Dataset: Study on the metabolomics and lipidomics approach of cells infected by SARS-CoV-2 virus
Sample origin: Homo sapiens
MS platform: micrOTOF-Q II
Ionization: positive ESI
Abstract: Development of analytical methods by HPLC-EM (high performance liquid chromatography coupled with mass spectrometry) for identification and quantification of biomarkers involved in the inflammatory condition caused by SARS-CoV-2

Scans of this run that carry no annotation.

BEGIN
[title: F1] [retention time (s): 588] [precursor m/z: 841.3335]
497.339,100.0
496.339,79.9
104.106,49.8
479.328,18.4
498.344,18.0
184.068,8.1
478.340,7.6
534.290,6.7
529.066,6.6
460.234,6.2
END

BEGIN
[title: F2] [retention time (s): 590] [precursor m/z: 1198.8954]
496.338,100.0
1198.900,96.0
497.335,36.5
104.104,25.3
703.567,23.8
184.074,18.9
704.570,8.9
478.327,8.8
1196.880,8.7
685.555,6.1
END

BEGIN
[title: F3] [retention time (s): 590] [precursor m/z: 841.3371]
496.342,100.0
497.338,77.0
104.110,29.9
479.329,18.2
498.325,15.4
459.269,8.2
105.111,7.7
518.303,7.6
603.095,6.8
630.926,6.7
END

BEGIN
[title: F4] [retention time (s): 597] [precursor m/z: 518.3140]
459.244,100.0
104.102,79.2
518.313,78.5
460.249,28.4
504.340,17.4
459.375,11.3
340.288,7.9
479.191,6.6
246.270,6.2
95.084,4.8
END

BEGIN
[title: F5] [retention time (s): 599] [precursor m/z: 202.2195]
100.106,100.0
142.158,98.3
143.163,17.4
102.093,10.7
184.207,10.1
110.055,9.0
END

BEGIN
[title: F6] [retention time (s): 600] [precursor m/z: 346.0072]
302.018,100.0
112.099,73.8
97.071,36.6
303.021,21.4
297.131,20.1
258.028,15.8
285.113,15.5
132.978,15.0
111.094,14.0
258.319,13.5
END

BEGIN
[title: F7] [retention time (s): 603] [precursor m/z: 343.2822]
112.096,100.0
265.279,86.2
264.265,85.3
97.081,68.1
98.991,63.8
250.236,58.6
145.134,49.1
111.085,48.3
104.960,40.5
266.270,38.8
END

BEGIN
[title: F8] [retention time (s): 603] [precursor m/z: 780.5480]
780.555,100.0
496.316,7.3
184.092,5.5
346.160,4.9
262.054,4.8
726.514,4.4
383.207,4.3
730.298,4.3
384.326,4.0
544.298,3.7
END

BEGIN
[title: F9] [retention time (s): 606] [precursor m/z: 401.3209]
295.232,100.0
277.221,79.8
365.295,74.6
300.152,34.2
105.066,30.6
139.014,30.6
278.229,29.5
258.050,25.4
365.790,23.3
384.310,23.3
END

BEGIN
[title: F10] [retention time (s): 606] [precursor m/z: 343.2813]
264.268,100.0
300.020,59.2
97.069,47.7
111.091,47.1
125.000,45.4
302.012,42.5
112.113,37.9
111.034,35.6
104.103,28.1
113.135,28.1
END

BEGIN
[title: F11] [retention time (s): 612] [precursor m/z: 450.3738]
414.282,100.0
93.067,42.2
280.279,42.2
381.147,41.3
145.130,36.7
339.880,36.7
367.110,36.7
407.311,36.7
435.320,36.7
324.078,35.8
END

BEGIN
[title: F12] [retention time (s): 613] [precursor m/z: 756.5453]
756.551,100.0
754.524,14.0
184.076,6.8
613.496,5.9
124.997,5.2
726.537,2.9
86.094,2.6
98.983,2.5
434.244,2.5
577.517,2.5
END

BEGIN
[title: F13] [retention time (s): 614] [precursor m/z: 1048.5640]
529.076,100.0
703.565,45.4
1048.573,41.3
1030.559,37.9
530.086,26.1
725.550,24.3
1032.550,22.7
1031.555,22.5
496.344,21.2
184.071,19.5
END

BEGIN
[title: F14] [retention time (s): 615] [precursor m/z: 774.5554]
774.561,100.0
637.556,7.5
715.694,6.4
433.373,5.3
117.060,5.2
759.554,5.2
104.100,5.1
732.596,4.9
390.276,4.8
385.271,4.7
END

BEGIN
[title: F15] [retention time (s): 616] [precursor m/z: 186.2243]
130.156,100.0
131.163,10.3
129.146,5.6
END

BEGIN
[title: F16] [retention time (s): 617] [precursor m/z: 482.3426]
341.306,100.0
104.105,37.7
342.313,15.5
98.980,9.3
124.998,8.2
95.080,7.2
310.313,6.7
421.265,6.6
283.169,6.4
464.302,5.2
END

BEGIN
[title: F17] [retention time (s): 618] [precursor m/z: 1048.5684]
529.076,100.0
1030.564,54.7
703.583,40.7
1031.565,32.3
704.571,30.9
725.554,26.7
184.075,21.6
496.332,15.0
726.542,14.0
530.076,13.4
END

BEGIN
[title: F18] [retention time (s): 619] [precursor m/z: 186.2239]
130.163,100.0
116.969,34.0
128.139,31.4
129.150,22.2
131.162,21.6
106.904,13.1
140.094,6.5
END

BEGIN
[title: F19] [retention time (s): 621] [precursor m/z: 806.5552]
124.992,100.0
542.464,78.4
772.541,78.4
405.926,76.7
107.076,75.0
775.580,66.7
415.227,63.4
779.456,58.4
791.502,56.7
462.037,55.0
END

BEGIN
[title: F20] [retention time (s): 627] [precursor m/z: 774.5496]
774.554,100.0
390.291,16.5
391.264,13.3
579.866,13.1
351.314,12.0
705.617,11.5
295.031,9.6
341.307,9.6
759.561,9.6
637.571,9.3
END

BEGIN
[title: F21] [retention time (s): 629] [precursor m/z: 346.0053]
112.098,100.0
302.018,93.0
346.009,40.3
111.083,23.5
258.032,23.2
124.990,22.4
140.032,14.9
113.111,12.7
172.021,11.4
98.094,10.8
END

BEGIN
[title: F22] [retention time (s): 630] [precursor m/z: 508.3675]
508.371,100.0
104.105,25.2
125.005,7.6
365.260,7.0
492.355,4.9
367.327,3.8
339.255,3.6
98.982,3.5
105.099,3.0
277.195,2.8
END

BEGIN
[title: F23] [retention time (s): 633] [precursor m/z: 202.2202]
142.157,100.0
100.108,65.2
101.108,15.5
128.140,6.6
117.064,4.5
END

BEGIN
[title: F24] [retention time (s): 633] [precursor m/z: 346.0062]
302.022,100.0
258.023,59.5
112.094,44.2
97.071,22.4
109.122,15.9
115.977,15.6
257.042,15.3
130.151,15.0
317.216,14.5
106.078,13.0
END

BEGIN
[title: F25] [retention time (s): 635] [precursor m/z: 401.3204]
277.212,100.0
295.224,96.5
365.296,48.2
296.227,31.3
346.017,16.3
129.009,15.0
95.075,14.8
113.091,14.8
98.096,11.9
107.068,10.8
END

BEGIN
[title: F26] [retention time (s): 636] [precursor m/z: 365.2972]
302.020,100.0
345.995,72.0
258.017,56.0
348.016,44.0
112.096,34.5
303.018,34.0
111.094,29.0
264.986,23.0
265.272,22.5
109.963,21.0
END

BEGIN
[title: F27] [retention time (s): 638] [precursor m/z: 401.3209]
295.222,100.0
277.210,48.8
296.222,44.7
365.302,28.6
399.268,23.2
97.061,22.3
105.063,21.7
142.156,16.1
370.749,16.1
139.106,14.9
END

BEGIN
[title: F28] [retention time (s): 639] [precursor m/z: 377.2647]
377.267,100.0
143.078,5.5
324.001,4.6
263.257,4.4
271.206,3.9
361.192,3.4
375.404,2.6
58.914,1.6
374.937,1.4
268.268,1.2
END

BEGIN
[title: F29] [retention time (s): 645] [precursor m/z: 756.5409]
756.549,100.0
754.532,26.8
184.073,15.0
613.534,7.9
524.357,6.7
124.996,6.0
104.104,5.0
753.570,4.9
439.998,4.5
688.537,4.4
END

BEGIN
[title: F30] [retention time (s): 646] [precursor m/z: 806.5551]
806.562,100.0
725.539,23.4
423.306,15.0
448.505,15.0
726.553,13.8
104.097,11.1
362.143,11.1
146.988,10.6
542.490,10.6
488.345,10.1
END
